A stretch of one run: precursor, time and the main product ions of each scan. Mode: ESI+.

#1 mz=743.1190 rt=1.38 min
m/z (Th), Intensity [%]
86.0624, 6.8
105.0705, 26.5
122.0974, 22.1
244.9762, 6.3
419.1524, 6.3
423.0826, 7.5
524.4677, 8.2
598.9808, 7.3
622.0304, 100.0
623.0508, 20.3

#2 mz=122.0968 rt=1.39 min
m/z (Th), Intensity [%]
77.0387, 61.8
78.0420, 10.7
79.0550, 56.8
81.9369, 7.4
90.9479, 11.5
95.0491, 13.4
103.0550, 100.0
105.0691, 96.9
107.0742, 8.9
120.0824, 6.1

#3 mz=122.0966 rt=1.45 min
m/z (Th), Intensity [%]
77.0382, 37.2
78.9863, 7.0
79.0548, 72.2
80.9393, 6.0
95.0490, 7.0
103.0540, 56.4
105.0454, 14.5
105.0694, 100.0
106.0747, 11.0
120.0802, 9.7

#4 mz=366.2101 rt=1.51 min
m/z (Th), Intensity [%]
110.0721, 100.0
172.0607, 10.0
178.1348, 51.5
179.1350, 9.1
195.1122, 29.5
219.2157, 9.1
223.1540, 37.7
224.1525, 13.5
233.0598, 11.5
251.1544, 20.1

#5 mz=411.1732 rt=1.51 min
m/z (Th), Intensity [%]
129.1045, 20.0
150.0932, 18.8
203.1028, 21.8
224.9241, 17.1
234.1142, 100.0
243.1254, 18.8
247.1278, 19.0
292.0111, 16.7
341.2320, 18.1
375.1586, 18.8

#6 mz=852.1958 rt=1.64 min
m/z (Th), Intensity [%]
86.0981, 23.5
229.1532, 100.0
231.1714, 70.0
232.1748, 13.6
276.1352, 10.2
436.3650, 9.6
546.6458, 9.9
622.0197, 22.9
623.0429, 10.8
652.0988, 12.7

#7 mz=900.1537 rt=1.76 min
m/z (Th), Intensity [%]
116.0700, 26.9
117.0716, 5.0
132.0624, 8.0
136.0747, 24.6
137.0771, 6.5
205.0452, 3.9
262.1063, 5.5
279.1362, 100.0
280.1365, 22.3
646.4872, 4.6

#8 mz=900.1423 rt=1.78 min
m/z (Th), Intensity [%]
116.0718, 15.4
120.0820, 7.4
132.0663, 15.7
136.0772, 8.4
262.1048, 5.1
279.1348, 100.0
280.1366, 17.7
281.1462, 3.8
624.0115, 3.4
675.0255, 3.9

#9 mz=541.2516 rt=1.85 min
m/z (Th), Intensity [%]
132.0698, 18.5
155.0843, 20.1
171.0782, 38.6
173.0906, 37.5
244.1291, 19.8
256.1271, 32.1
286.1389, 100.0
287.1439, 20.9
380.0837, 21.2
383.1942, 98.1

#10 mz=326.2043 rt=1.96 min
m/z (Th), Intensity [%]
116.0722, 19.4
127.0857, 27.7
140.0679, 12.3
155.0840, 9.9
176.0374, 14.1
186.1228, 16.0
197.1349, 18.4
212.1111, 10.4
213.1235, 100.0
303.1799, 10.4

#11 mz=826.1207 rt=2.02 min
m/z (Th), Intensity [%]
146.0602, 6.3
152.0574, 4.3
188.0699, 55.9
189.0740, 7.4
205.0965, 13.7
459.0810, 4.1
488.9813, 4.2
622.0272, 100.0
623.0376, 20.6
624.0217, 5.2

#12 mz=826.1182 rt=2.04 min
m/z (Th), Intensity [%]
188.0712, 33.0
189.0717, 5.7
205.0968, 10.5
478.0081, 2.2
622.0296, 100.0
623.0296, 15.7
624.0382, 2.1

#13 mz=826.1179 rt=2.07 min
m/z (Th), Intensity [%]
146.0602, 4.3
188.0704, 38.3
189.0735, 4.6
205.0976, 12.7
540.0107, 2.4
622.0293, 100.0
623.0308, 14.0

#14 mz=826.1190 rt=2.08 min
m/z (Th), Intensity [%]
146.0608, 3.1
188.0703, 48.5
189.0752, 7.9
205.0965, 12.3
540.0032, 2.9
622.0290, 100.0
623.0324, 14.5
624.0341, 2.2

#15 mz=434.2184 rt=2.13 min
m/z (Th), Intensity [%]
84.0461, 11.2
86.0966, 14.3
132.0667, 9.0
146.0649, 14.3
159.0922, 10.0
188.0695, 100.0
189.0737, 16.8
205.0974, 12.3
221.1266, 26.9
267.0784, 8.8

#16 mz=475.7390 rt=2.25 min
m/z (Th), Intensity [%]
86.0606, 96.9
127.0867, 75.3
129.1027, 70.0
155.0812, 71.4
171.0761, 77.2
249.1468, 95.3
278.1524, 68.9
334.1817, 80.6
382.7016, 86.7
383.2074, 100.0

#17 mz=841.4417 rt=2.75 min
m/z (Th), Intensity [%]
86.0975, 17.3
102.0561, 13.7
110.0972, 10.3
344.1597, 10.1
527.1296, 13.2
543.7357, 10.1
566.0568, 10.7
589.9553, 11.0
697.4146, 11.9
841.4500, 100.0

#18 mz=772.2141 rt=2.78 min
m/z (Th), Intensity [%]
86.0971, 12.4
136.0636, 25.1
168.0737, 11.9
177.0865, 11.9
243.1168, 16.6
345.1823, 100.0
346.1920, 15.4
347.1821, 18.0
348.0775, 17.7
443.1835, 12.9

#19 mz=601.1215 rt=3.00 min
m/z (Th), Intensity [%]
177.0522, 22.0
303.0952, 18.1
342.9888, 36.3
375.0098, 25.7
393.0251, 100.0
398.0355, 23.9
416.0446, 29.4
417.0565, 31.0
429.0246, 19.2
519.0538, 22.7

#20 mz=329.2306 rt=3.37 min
m/z (Th), Intensity [%]
99.0472, 12.0
112.1090, 8.5
128.0193, 8.2
146.0199, 10.7
148.0832, 8.0
173.0693, 8.5
176.9122, 8.2
284.1118, 8.2
308.0060, 10.4
329.2307, 100.0

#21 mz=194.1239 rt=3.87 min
m/z (Th), Intensity [%]
96.9367, 11.1
107.0491, 34.9
115.9993, 9.0
117.0434, 10.0
117.0720, 11.7
118.9214, 13.6
132.9279, 12.1
135.0435, 100.0
136.9498, 8.8
170.9237, 11.5

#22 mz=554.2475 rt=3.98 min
m/z (Th), Intensity [%]
80.0519, 2.3
149.0570, 2.7
211.0643, 2.5
260.0755, 2.3
286.9952, 2.9
388.8156, 2.4
424.0200, 2.7
518.2338, 3.1
536.2369, 9.0
554.2476, 100.0

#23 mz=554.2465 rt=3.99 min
m/z (Th), Intensity [%]
356.0926, 2.0
413.2561, 1.6
500.2176, 1.4
501.2329, 1.3
518.2291, 3.2
533.1775, 1.7
536.2374, 9.9
537.2646, 1.7
538.2435, 1.6
554.2457, 100.0

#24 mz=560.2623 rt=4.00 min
m/z (Th), Intensity [%]
115.9637, 2.4
153.0205, 2.4
227.1469, 2.6
337.2508, 3.8
389.0169, 2.2
539.2498, 2.6
554.2452, 9.5
557.2420, 3.6
558.2313, 5.1
560.2631, 100.0

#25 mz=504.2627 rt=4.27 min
m/z (Th), Intensity [%]
188.9595, 3.6
231.9503, 3.1
287.9826, 3.8
363.0812, 4.4
394.7310, 3.1
469.2634, 3.9
486.2596, 19.5
487.2518, 4.3
488.2679, 4.6
504.2617, 100.0

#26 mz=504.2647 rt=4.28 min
m/z (Th), Intensity [%]
136.9340, 7.2
236.1655, 7.2
284.9239, 7.4
304.9075, 7.8
353.2585, 9.2
360.8496, 7.6
388.8055, 7.5
468.2369, 7.6
486.2536, 32.0
504.2636, 100.0

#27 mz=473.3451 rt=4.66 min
m/z (Th), Intensity [%]
98.9836, 15.0
164.1088, 8.9
182.1586, 11.2
255.0414, 8.7
264.0411, 8.5
325.3679, 9.5
337.0522, 8.7
383.0513, 11.6
442.8680, 9.7
473.3475, 100.0

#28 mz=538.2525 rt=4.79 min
m/z (Th), Intensity [%]
184.0759, 10.8
240.9937, 8.4
342.1571, 7.2
412.4635, 9.0
448.1471, 8.0
475.0416, 8.3
502.2330, 22.7
520.2330, 32.1
521.2434, 14.1
538.2534, 100.0

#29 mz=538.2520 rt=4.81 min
m/z (Th), Intensity [%]
181.1019, 4.8
272.9573, 5.7
280.7745, 5.3
293.9922, 7.0
365.7632, 6.2
484.5045, 4.9
502.2334, 17.7
520.2424, 25.2
521.2308, 9.1
538.2496, 100.0

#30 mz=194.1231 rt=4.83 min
m/z (Th), Intensity [%]
84.9603, 12.6
107.0493, 42.3
131.9191, 6.0
135.0447, 100.0
136.0480, 10.0
152.9380, 6.1
154.9405, 9.4
180.9102, 7.8
191.9421, 6.4
194.1197, 10.3

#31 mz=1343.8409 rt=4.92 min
m/z (Th), Intensity [%]
431.2769, 39.8
432.2798, 9.9
449.2876, 3.1
839.5641, 100.0
840.5679, 53.0
841.5706, 17.0
842.5735, 3.0

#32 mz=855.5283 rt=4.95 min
m/z (Th), Intensity [%]
414.3013, 11.0
431.2730, 10.5
447.2456, 33.1
448.2369, 8.5
453.2567, 9.3
465.2522, 61.6
466.2631, 16.0
642.8759, 9.4
652.8869, 9.9
855.5224, 100.0

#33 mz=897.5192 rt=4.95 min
m/z (Th), Intensity [%]
355.2712, 7.4
431.2767, 12.4
453.2552, 9.0
489.1917, 5.4
489.2368, 100.0
490.2375, 25.9
491.2348, 33.0
492.2340, 5.7
856.5486, 5.8
863.5566, 5.9

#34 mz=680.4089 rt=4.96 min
m/z (Th), Intensity [%]
355.2608, 100.0
356.2669, 29.0
357.2665, 7.3
373.2770, 23.7
419.2604, 9.8
447.2388, 9.1
465.2517, 18.2
545.2220, 8.1
623.4112, 11.2
651.3856, 9.1

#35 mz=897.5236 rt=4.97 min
m/z (Th), Intensity [%]
80.9488, 11.3
355.2706, 9.5
431.2776, 19.9
453.2703, 19.4
489.2364, 100.0
490.2381, 29.9
491.2339, 21.4
492.2328, 15.5
737.5710, 7.5
855.5415, 11.2

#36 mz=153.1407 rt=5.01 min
m/z (Th), Intensity [%]
82.0664, 11.2
85.0305, 10.7
86.0610, 15.6
96.0799, 21.2
110.0978, 9.6
112.0796, 14.7
114.0397, 13.8
120.0679, 13.0
132.8955, 19.3
153.1388, 100.0

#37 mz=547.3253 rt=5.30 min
m/z (Th), Intensity [%]
207.0525, 7.3
218.9232, 7.7
269.0721, 7.0
362.0442, 8.4
363.1530, 7.0
456.2753, 7.8
481.1341, 7.8
530.3139, 8.8
545.4078, 50.6
547.3239, 100.0

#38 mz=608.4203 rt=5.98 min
m/z (Th), Intensity [%]
221.1538, 4.5
339.2668, 5.8
357.2784, 100.0
358.2810, 21.2
359.2844, 5.5
421.2823, 3.9
431.2496, 15.2
449.2549, 20.2
450.2617, 6.3
467.2681, 14.9

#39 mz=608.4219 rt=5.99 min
m/z (Th), Intensity [%]
109.1009, 6.7
161.1343, 6.3
175.1524, 7.0
357.2789, 100.0
358.2858, 34.0
394.2595, 6.5
431.2483, 23.6
449.2586, 35.4
450.2668, 9.9
467.2719, 16.6

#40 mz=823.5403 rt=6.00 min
m/z (Th), Intensity [%]
411.1867, 8.6
429.2238, 9.8
431.2480, 26.6
432.2520, 13.3
437.2008, 13.5
449.2551, 17.7
627.3961, 14.2
627.8931, 8.1
628.3925, 7.4
823.5374, 100.0

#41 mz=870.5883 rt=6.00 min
m/z (Th), Intensity [%]
263.2387, 22.1
337.2748, 100.0
357.2822, 45.3
437.2743, 23.2
460.2791, 27.0
474.2440, 37.6
475.2377, 74.1
476.2428, 30.9
478.2959, 65.3
839.5443, 28.4

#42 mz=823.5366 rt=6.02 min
m/z (Th), Intensity [%]
413.2372, 13.1
429.2166, 32.4
431.2488, 37.6
437.1991, 12.9
437.2595, 13.5
449.2589, 76.7
451.2679, 13.1
467.2777, 21.9
468.2709, 15.7
823.5322, 100.0

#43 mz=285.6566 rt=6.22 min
m/z (Th), Intensity [%]
81.0703, 20.3
138.0170, 21.6
144.9987, 19.8
158.9976, 23.8
163.0213, 18.9
184.0732, 100.0
195.9322, 18.5
215.9898, 24.7
224.1002, 23.3
257.1311, 18.1

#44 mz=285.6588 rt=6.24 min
m/z (Th), Intensity [%]
80.9491, 82.4
104.1056, 87.7
149.1345, 87.7
181.8748, 77.2
194.9462, 75.4
215.8895, 89.5
220.8790, 77.2
232.9042, 93.0
243.1419, 100.0
277.0373, 91.2

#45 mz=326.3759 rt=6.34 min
m/z (Th), Intensity [%]
109.0650, 10.7
112.0767, 7.8
135.0058, 10.7
165.0206, 7.4
175.0254, 7.2
186.2189, 23.6
254.1987, 7.8
265.1332, 9.0
310.3093, 8.4
326.3777, 100.0

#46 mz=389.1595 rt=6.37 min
m/z (Th), Intensity [%]
91.0533, 21.7
211.0244, 70.2
229.0331, 44.8
230.0397, 10.9
247.0429, 100.0
248.0461, 21.4
287.0568, 36.9
288.0555, 18.1
305.0664, 29.2
323.0819, 47.1

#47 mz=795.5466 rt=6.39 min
m/z (Th), Intensity [%]
103.0788, 7.6
121.0981, 6.9
184.0704, 18.4
311.8489, 5.9
347.0299, 7.6
451.2399, 7.5
587.1147, 6.4
736.5573, 8.5
737.5356, 7.5
795.5484, 100.0

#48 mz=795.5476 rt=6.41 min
m/z (Th), Intensity [%]
104.1090, 11.6
111.0821, 8.6
140.0767, 9.6
164.0349, 9.4
184.0751, 29.8
310.2801, 8.8
431.2447, 12.8
536.5055, 12.6
691.3907, 11.2
795.5431, 100.0

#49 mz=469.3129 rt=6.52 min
m/z (Th), Intensity [%]
141.9025, 7.7
158.1029, 6.7
190.0187, 7.9
197.0634, 12.7
264.9241, 10.2
287.7776, 9.5
311.3071, 9.8
359.0640, 6.7
397.2574, 10.8
469.3084, 100.0

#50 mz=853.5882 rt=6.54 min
m/z (Th), Intensity [%]
184.0722, 12.8
247.1665, 5.9
272.2318, 5.7
279.0612, 4.9
366.7642, 5.0
583.5083, 6.5
594.2781, 4.9
668.5837, 9.4
792.5859, 8.0
853.5830, 100.0

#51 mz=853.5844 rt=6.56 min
m/z (Th), Intensity [%]
144.0665, 5.1
184.0773, 5.8
288.8640, 6.2
290.2352, 4.4
357.2040, 4.8
651.6108, 6.5
666.1266, 5.1
668.5942, 6.7
755.8912, 4.3
853.5823, 100.0

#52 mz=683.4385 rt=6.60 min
m/z (Th), Intensity [%]
177.1295, 7.7
240.2321, 8.3
240.8520, 8.0
264.0854, 7.0
272.8589, 7.8
487.2753, 15.5
510.4870, 12.3
546.3597, 9.1
585.0389, 7.8
683.4303, 100.0

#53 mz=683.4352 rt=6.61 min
m/z (Th), Intensity [%]
107.9733, 10.7
142.0191, 12.3
212.8999, 9.5
309.2228, 10.5
421.0187, 11.4
488.2827, 10.2
508.1594, 11.9
642.9899, 12.8
666.6548, 9.8
683.4335, 100.0

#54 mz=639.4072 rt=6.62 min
m/z (Th), Intensity [%]
90.9749, 5.7
109.1028, 6.1
151.0777, 5.7
162.9073, 5.7
164.9177, 6.3
184.8900, 7.9
200.9507, 6.1
490.1926, 6.1
637.1092, 14.9
639.4109, 100.0

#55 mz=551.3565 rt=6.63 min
m/z (Th), Intensity [%]
129.0732, 6.4
156.0730, 7.7
184.0758, 18.8
185.9871, 7.3
252.8790, 12.1
259.1497, 10.1
417.3023, 6.4
546.7925, 6.4
549.3574, 6.4
551.3547, 100.0

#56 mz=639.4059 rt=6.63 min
m/z (Th), Intensity [%]
133.0045, 12.1
183.0092, 14.6
209.0513, 8.2
286.0156, 8.6
296.8667, 11.5
498.3926, 8.9
498.4190, 11.3
499.3278, 8.9
637.1059, 31.7
639.4064, 100.0

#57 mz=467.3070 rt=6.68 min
m/z (Th), Intensity [%]
161.9066, 11.4
249.1135, 12.2
271.0072, 15.9
282.8138, 12.7
333.1769, 10.2
395.3325, 10.9
464.3057, 10.2
464.4215, 25.9
465.3970, 10.9
467.3096, 100.0

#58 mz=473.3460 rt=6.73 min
m/z (Th), Intensity [%]
186.0665, 5.8
196.9227, 6.1
204.9967, 4.8
244.0594, 5.9
274.0844, 6.1
289.0816, 9.2
310.1055, 5.3
349.1173, 5.1
471.3287, 6.4
473.3452, 100.0

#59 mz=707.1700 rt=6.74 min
m/z (Th), Intensity [%]
86.0977, 4.0
104.1060, 3.0
125.0014, 3.1
184.0737, 100.0
185.0778, 6.1
223.0650, 2.6
236.1599, 2.5
242.9331, 2.2
703.5096, 2.2
707.1688, 39.0

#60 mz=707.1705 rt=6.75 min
m/z (Th), Intensity [%]
86.0978, 4.8
184.0739, 100.0
185.0705, 3.5
188.1310, 3.1
207.0345, 2.8
263.1229, 3.4
294.1642, 2.9
313.2656, 2.9
328.1419, 2.8
707.1708, 34.6

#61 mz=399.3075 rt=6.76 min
m/z (Th), Intensity [%]
109.1000, 5.8
118.9690, 7.2
143.0025, 10.5
184.0762, 6.1
184.8876, 8.3
187.2195, 6.2
223.0466, 7.4
243.1152, 6.6
397.2658, 8.8
399.3085, 100.0

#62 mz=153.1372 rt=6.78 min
m/z (Th), Intensity [%]
84.0759, 2.0
96.0798, 6.4
98.0842, 2.4
111.0687, 1.6
111.0928, 7.9
124.0726, 1.8
124.1143, 1.8
125.1103, 10.3
140.9554, 2.0
153.1387, 100.0

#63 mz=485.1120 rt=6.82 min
m/z (Th), Intensity [%]
135.9715, 9.5
159.0387, 9.2
229.2371, 8.5
240.2686, 11.0
255.1225, 9.0
268.0787, 9.2
299.0714, 14.3
421.1383, 8.5
455.2707, 9.4
485.1157, 100.0

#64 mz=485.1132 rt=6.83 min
m/z (Th), Intensity [%]
123.0381, 4.9
184.0732, 4.9
184.8887, 6.4
185.8856, 5.0
223.1353, 5.8
241.1971, 4.3
300.0606, 5.4
311.1750, 4.9
437.2634, 4.6
485.1104, 100.0

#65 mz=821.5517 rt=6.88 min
m/z (Th), Intensity [%]
86.0962, 12.9
184.0677, 13.9
266.0068, 8.8
493.0370, 12.0
642.5809, 100.0
643.5851, 29.0
766.5796, 70.3
767.5706, 20.4
777.0264, 9.6
821.5475, 53.4

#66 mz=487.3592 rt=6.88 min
m/z (Th), Intensity [%]
111.1165, 5.3
148.9364, 5.6
151.0737, 5.9
216.9185, 5.3
220.1406, 7.2
251.9148, 5.1
373.2725, 6.4
458.2335, 5.2
485.1137, 12.1
487.3610, 100.0

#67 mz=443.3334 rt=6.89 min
m/z (Th), Intensity [%]
90.9793, 14.5
95.0838, 10.7
121.0996, 8.9
147.0033, 6.4
155.0443, 8.7
190.9674, 7.6
200.0600, 7.0
208.0944, 7.8
303.0746, 6.6
443.3338, 100.0

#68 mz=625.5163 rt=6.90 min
m/z (Th), Intensity [%]
341.2425, 2.7
351.9608, 2.8
393.9729, 3.4
475.9912, 2.7
477.9879, 4.3
540.0067, 12.6
541.0111, 3.3
558.0149, 3.4
622.0282, 100.0
623.0323, 24.5

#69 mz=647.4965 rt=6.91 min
m/z (Th), Intensity [%]
266.1701, 15.6
335.1960, 39.2
341.2576, 11.7
367.2050, 13.1
382.3361, 50.4
396.2669, 13.3
413.3688, 12.1
584.6191, 11.9
645.5011, 13.3
647.4954, 100.0

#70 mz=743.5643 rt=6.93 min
m/z (Th), Intensity [%]
184.0749, 2.7
184.8919, 0.7
257.1516, 0.6
283.2760, 0.9
284.2985, 0.6
319.0892, 0.6
685.3534, 0.6
739.5499, 1.4
741.3276, 0.8
743.5656, 100.0

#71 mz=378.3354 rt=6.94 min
m/z (Th), Intensity [%]
82.0665, 7.3
93.0734, 8.0
237.1079, 6.9
262.1194, 8.8
278.0653, 8.5
315.2705, 6.8
318.2341, 7.2
328.1579, 6.4
363.3163, 6.6
378.3345, 100.0

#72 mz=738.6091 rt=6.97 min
m/z (Th), Intensity [%]
145.1233, 100.0
184.0737, 58.4
238.0948, 20.1
342.7772, 19.0
563.1639, 22.3
609.6385, 20.4
649.7451, 19.0
691.5016, 50.4
735.5393, 31.4
736.5225, 36.5

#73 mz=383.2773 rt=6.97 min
m/z (Th), Intensity [%]
123.1195, 7.6
156.9621, 7.7
163.9880, 7.6
175.0081, 7.1
190.1531, 6.5
201.0190, 6.8
247.0969, 12.9
295.1187, 6.7
295.1913, 6.5
383.2751, 100.0

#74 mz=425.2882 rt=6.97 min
m/z (Th), Intensity [%]
125.0382, 11.8
142.9375, 11.5
155.0816, 12.8
214.7909, 11.3
301.1426, 24.1
307.1098, 13.0
312.2918, 22.1
365.1952, 23.8
423.3816, 13.0
425.2824, 100.0

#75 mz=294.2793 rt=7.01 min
m/z (Th), Intensity [%]
90.9751, 10.9
93.0698, 9.9
94.0657, 10.3
115.9657, 6.9
117.9628, 5.7
209.0832, 5.9
210.9974, 5.9
226.2591, 5.9
277.2469, 6.2
294.2764, 100.0

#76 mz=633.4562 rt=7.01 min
m/z (Th), Intensity [%]
96.0870, 8.1
158.9641, 14.7
226.9537, 11.5
284.8291, 7.3
287.7376, 7.2
358.9330, 7.5
360.8488, 7.2
536.1919, 12.8
584.3475, 7.5
633.4490, 100.0

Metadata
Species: Parabacteroides merdae
Mass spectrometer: maXis
Preparation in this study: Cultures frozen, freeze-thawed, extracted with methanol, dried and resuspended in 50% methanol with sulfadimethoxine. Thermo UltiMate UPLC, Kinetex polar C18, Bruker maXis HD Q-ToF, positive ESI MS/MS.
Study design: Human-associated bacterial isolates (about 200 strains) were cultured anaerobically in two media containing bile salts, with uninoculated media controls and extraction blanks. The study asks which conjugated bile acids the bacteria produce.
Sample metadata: method: polar C18 reverse phase, positive ESI, maXis Q-ToF; material: bacterial culture; strain: Parabacteroides merdae CL03T12C32; time: 72 h anaerobic incubation; extract: methanol; medium: fecal culture medium with bile salts
Data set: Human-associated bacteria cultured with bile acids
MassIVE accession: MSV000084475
